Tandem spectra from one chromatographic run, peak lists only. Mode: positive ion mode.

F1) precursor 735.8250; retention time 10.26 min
strong (>30%): 648.6989
medium (5-30%): 88.1137
weak (<5%): 184.0744

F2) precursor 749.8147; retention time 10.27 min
strong (>30%): 749.8195 648.7028 662.7162
medium (5-30%): 102.1291 340.3623
weak (<5%): 732.7388

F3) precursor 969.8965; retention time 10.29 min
strong (>30%): 88.1136
medium (5-30%): 89.1166 966.7659
weak (<5%): 89.0739 903.7236 968.1678

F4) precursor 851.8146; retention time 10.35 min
strong (>30%): 577.5101 578.5132 576.5061 552.5015 553.5098 551.4951
medium (5-30%): 579.5255 554.5126 580.5264 550.4899 575.5021 606.5443 605.5398 834.7463 549.4812

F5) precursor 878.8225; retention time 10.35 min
strong (>30%): 578.5140 579.5187 577.5104 604.5284 605.5342 580.5270 603.5240
medium (5-30%): 581.5304 576.5051 861.7675 606.5450 607.5443 602.5213 575.5039
weak (<5%): 601.5173

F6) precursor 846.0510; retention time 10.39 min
strong (>30%): 661.6077 536.6226 573.4850 549.4916
medium (5-30%): 184.0693 536.5972 828.7079 601.5060 184.0828 660.5860 116.1441
weak (<5%): 600.5302

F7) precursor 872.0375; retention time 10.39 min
strong (>30%): 573.4770 575.5081 599.4902 601.5046 687.6368 184.0739 575.4879 577.4989 601.5317 855.7322 572.4906 600.5172
medium (5-30%): 576.5168 854.7369 574.4954 593.6273 836.7094 598.4826 597.4817 356.3820 537.6189 854.7720 599.5078 574.4764 337.2811 592.6442 571.4644 536.6277

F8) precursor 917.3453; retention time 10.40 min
strong (>30%): 917.3417 612.8833 613.8900
medium (5-30%): 611.8782 614.8936

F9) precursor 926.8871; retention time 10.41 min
strong (>30%): 627.5325 629.5482 601.5172 909.7878 536.6116
medium (5-30%): 599.5014 603.5319 605.5371 604.5352 891.7723
weak (<5%): 578.5190

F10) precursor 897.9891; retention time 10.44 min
strong (>30%): 599.4962 601.5095 600.5029 577.5103 880.7440
medium (5-30%): 881.7306 880.7854 552.5045 598.5178 551.5053 603.5525 880.7063 575.5029 712.6241 597.4867 881.7667 602.5284 625.5071 624.5308 576.5035 598.4774 624.4976 600.5341 578.5427 602.4966 551.5254 203.1782 617.4876

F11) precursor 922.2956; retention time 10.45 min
strong (>30%): 922.3032
weak (<5%): 615.9003 616.9077 617.9045 577.5198 614.8964 616.8785 601.5063

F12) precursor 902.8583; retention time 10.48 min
strong (>30%): 603.5242 602.5200 605.5394 604.5356 885.7789 601.5145
medium (5-30%): 600.5049 629.5400 867.7694 607.5548 606.5508 628.5361
weak (<5%): 578.5195 599.5008 579.5231 577.5136 899.9194

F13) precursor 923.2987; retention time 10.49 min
strong (>30%): 923.3099
weak (<5%): 634.8590 578.5275 88.1133 613.8989 577.5251 618.9134

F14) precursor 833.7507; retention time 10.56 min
strong (>30%): 577.5161 833.7598 551.5008

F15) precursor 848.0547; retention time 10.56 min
strong (>30%): 575.5016 577.5291 550.4921 576.5161 551.4960 602.5271
medium (5-30%): 662.6281 574.5015 574.4836 549.5039 548.5021 549.4830 575.5417 573.4758 576.4769 573.5043 548.4584 577.4907 339.2851
weak (<5%): 603.5427 265.2544 603.5123

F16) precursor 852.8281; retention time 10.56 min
strong (>30%): 579.5246 578.5218 553.5091 552.5062
medium (5-30%): 577.5183 551.5010
weak (<5%): 550.4897

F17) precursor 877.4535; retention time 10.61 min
strong (>30%): 577.5162 578.5194 604.5360 603.5324 576.5059
medium (5-30%): 575.5020 580.5356 579.5323 860.7759 606.5505
weak (<5%): 605.5486 265.2520

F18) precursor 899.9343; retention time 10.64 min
strong (>30%): 602.5148 601.5151 600.5033 882.7607
medium (5-30%): 599.4980 603.5352 604.5334 578.5395 626.5309 864.7215
weak (<5%): 263.2368 625.5339 882.8128 883.7776 883.7371

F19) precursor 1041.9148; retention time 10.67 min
strong (>30%): 1041.9188
medium (5-30%): 744.6520 907.7601 959.8133 959.7846 742.6253 1024.8693 603.5348 743.6824 742.6511 1024.9078 741.6366 602.5237 601.5129 883.7853 983.7943 959.8364
weak (<5%): 770.6709 882.7429 883.7610 769.6622 743.6260 741.6011 1023.9807 1006.8895 881.7388 746.6651 744.7109

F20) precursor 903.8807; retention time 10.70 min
strong (>30%): 604.5357 603.5325 602.5221 606.5515
medium (5-30%): 886.7938 601.5186 605.5510 630.5540
weak (<5%): 265.2528 576.5056 578.5217 629.5502

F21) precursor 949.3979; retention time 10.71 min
strong (>30%): 949.4028 644.9414
medium (5-30%): 612.8857 645.9424 645.9745 933.7896 881.7448 933.7506 643.9374 613.8878
weak (<5%): 88.1119 613.8693 644.9798 611.8848 603.5266 604.5314 575.5014 933.8297 643.9653

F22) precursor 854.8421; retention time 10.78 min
strong (>30%): 581.5388 580.5349 552.5013 553.5058
medium (5-30%): 579.5292 551.4995

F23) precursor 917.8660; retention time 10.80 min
strong (>30%): 618.5502 604.5348 617.5461
medium (5-30%): 603.5303 620.5623 602.5202 619.5675 900.8019 601.5208 616.5356 605.5464 615.5384
weak (<5%): 613.8942 579.5363 577.5193 590.5245 899.8943 630.5451 899.7704

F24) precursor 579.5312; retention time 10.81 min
strong (>30%): 579.5328
medium (5-30%): 301.1407

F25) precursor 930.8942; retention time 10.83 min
strong (>30%): 631.5629 603.5316 629.5483 633.5794
medium (5-30%): 605.5479 913.8206 601.5175 657.5795
weak (<5%): 575.5024 927.8693 265.2523

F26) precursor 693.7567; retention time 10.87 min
strong (>30%): 693.7503 338.3762 578.5262
medium (5-30%): 369.3513 340.3886 415.2769 413.2640 414.2800
weak (<5%): 370.3590 301.1428 592.6730 563.5851

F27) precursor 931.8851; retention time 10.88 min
strong (>30%): 632.5676 604.5350 631.5643 634.5803 630.5517 603.5338
medium (5-30%): 602.5198 914.8234 633.5802 629.5464 601.5157 606.5499 605.5471
weak (<5%): 658.5840 871.7766

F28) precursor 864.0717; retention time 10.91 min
strong (>30%): 564.5406 590.5566 563.5360 589.5507
medium (5-30%): 846.7971 578.5195 604.5358 577.5167 592.5695 566.5571
weak (<5%): 603.5303

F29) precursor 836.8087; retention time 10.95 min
strong (>30%): 563.5349 836.7966 537.5228
medium (5-30%): 819.7729 577.5148 565.5511 551.5037 591.5758
weak (<5%): 535.5042

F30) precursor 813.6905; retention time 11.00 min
strong (>30%): 184.0722 795.6815
medium (5-30%): 628.5319 615.6395 207.9986 264.2674
weak (<5%): 633.6387 606.5596 795.7910 726.5295

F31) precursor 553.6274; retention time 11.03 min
strong (>30%): 357.3906 356.3880
weak (<5%): 339.3796

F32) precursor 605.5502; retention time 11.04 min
strong (>30%): 605.5463
medium (5-30%): 592.6714
weak (<5%): 594.2722 594.0796 338.3685 265.2540 590.7878 135.1171 85.1025 594.6317 592.7041 590.8132

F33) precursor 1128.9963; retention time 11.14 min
strong (>30%): 1129.0005
medium (5-30%): 855.7446 575.5021 829.7258 577.5178 601.5187 831.7473
weak (<5%): 573.4900 603.5287 599.5013 1111.9657 857.7563 549.4887 551.5013 1112.0156 827.7191 547.4711

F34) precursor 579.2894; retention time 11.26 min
strong (>30%): 301.1411
medium (5-30%): 579.2905

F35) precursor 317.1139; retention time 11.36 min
strong (>30%): 317.1158
medium (5-30%): 256.9626
weak (<5%): 256.9999 128.9560

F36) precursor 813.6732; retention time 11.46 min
strong (>30%): 813.6746
medium (5-30%): 184.0729
weak (<5%): 795.6887 628.5366 207.9970 633.6244 811.0838 264.2664 726.5073 795.7190 627.5251 606.5638 651.6635 628.5663

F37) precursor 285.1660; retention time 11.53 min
strong (>30%): 226.9948 155.0303 181.0155 229.0987
medium (5-30%): 173.0389 183.9475 225.0093 225.0565 165.0034 201.1196 267.1824 162.0970 59.0660 268.2106 229.1117
weak (<5%): 88.1121 184.1007

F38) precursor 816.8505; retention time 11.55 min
strong (>30%): 770.8503 184.0740
medium (5-30%): 798.8557 758.5655
weak (<5%): 631.5676 788.8726 799.7900

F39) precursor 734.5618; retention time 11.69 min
strong (>30%): 734.5679
medium (5-30%): 184.0732
weak (<5%): 609.2349 717.4479 691.5551 657.3858 609.2582

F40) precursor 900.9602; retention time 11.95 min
strong (>30%): 842.9008 601.5154 900.9589 603.5323
medium (5-30%): 883.7706

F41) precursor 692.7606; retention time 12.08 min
strong (>30%): 692.7622 414.2689 413.2656 328.3570 577.5165
medium (5-30%): 301.1412 302.1446 300.3247 370.4027 454.4969
weak (<5%): 282.3159 412.4505 538.5897 286.3109 675.4839

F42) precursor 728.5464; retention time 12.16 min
strong (>30%): 728.5570 339.2896
medium (5-30%): 390.2755 587.5391
weak (<5%): 710.5775 462.2875 710.6043 548.5331 292.3040 711.5363 663.4140 693.4413

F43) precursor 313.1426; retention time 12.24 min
strong (>30%): 149.0238 91.0553 205.0868
medium (5-30%): 281.2495 105.0289 269.0303 239.0659
weak (<5%): 212.1292 253.2119 187.0322 121.0312 269.0450 226.9864

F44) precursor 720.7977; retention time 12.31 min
strong (>30%): 720.7918
medium (5-30%): 605.5509 272.2952 300.3253
weak (<5%): 579.5352 356.3932 340.3931 338.3746 184.0719 703.5330 314.3352 310.3478 421.2786 577.5154 328.3573 440.4753 622.4742

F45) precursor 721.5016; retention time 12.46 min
strong (>30%): 721.5004
medium (5-30%): 356.3881 606.5507 357.3896
weak (<5%): 59.0629 300.3275 397.2743 451.2169 580.5378 340.3975 338.3753 301.3249 315.3416 328.3612 719.2023 704.4937 399.4487 273.3003 578.5097 440.4824 341.4031

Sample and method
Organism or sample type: Mus musculus
Material: dorsal root ganglia
Strain: C57BL/6
Treatment: high-fat diet plus streptozotocin
Time: 16 weeks of age
Data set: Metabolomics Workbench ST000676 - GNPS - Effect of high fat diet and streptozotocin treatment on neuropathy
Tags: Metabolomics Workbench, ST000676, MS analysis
